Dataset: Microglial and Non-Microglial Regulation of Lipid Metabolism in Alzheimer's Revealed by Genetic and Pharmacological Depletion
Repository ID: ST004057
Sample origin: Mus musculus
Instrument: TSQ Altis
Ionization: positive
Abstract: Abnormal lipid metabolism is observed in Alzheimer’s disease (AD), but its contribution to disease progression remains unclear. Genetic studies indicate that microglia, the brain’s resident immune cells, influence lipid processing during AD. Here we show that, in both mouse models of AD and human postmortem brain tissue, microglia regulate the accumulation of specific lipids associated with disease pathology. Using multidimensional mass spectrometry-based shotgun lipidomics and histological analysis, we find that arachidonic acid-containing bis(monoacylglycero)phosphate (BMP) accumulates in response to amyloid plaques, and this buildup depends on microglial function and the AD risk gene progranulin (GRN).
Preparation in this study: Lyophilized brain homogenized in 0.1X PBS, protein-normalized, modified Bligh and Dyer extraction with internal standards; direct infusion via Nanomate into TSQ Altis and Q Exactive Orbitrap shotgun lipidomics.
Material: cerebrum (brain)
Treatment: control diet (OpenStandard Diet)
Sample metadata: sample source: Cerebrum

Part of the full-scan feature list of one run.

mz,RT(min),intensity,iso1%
712.4,0.10,1.5e6,71
711.3,0.10,1.0e6,-
718.9,0.10,1.3e5,-
763.8,0.10,1.1e5,-
669.7,0.11,1.5e5,-
774.7,0.11,1.5e5,-
667.4,0.12,2.2e5,-
670.2,0.12,1.5e5,-
666.7,0.12,1.1e5,-
583.7,0.14,1.9e5,-
821.8,0.16,1.9e5,-
778.6,0.16,1.7e5,-
822.6,0.17,2.6e5,-
799.2,0.19,1.9e5,-
695.7,0.19,1.0e5,-
806.0,0.20,1.4e5,-
557.4,0.20,1.3e5,-
712.4,0.21,8.7e5,-
711.4,0.21,8.3e5,-
713.4,0.21,7.8e5,-
715.0,0.21,2.3e5,-
720.7,0.21,1.5e5,-
625.0,0.22,1.5e5,-
676.6,0.22,8.4e4,-
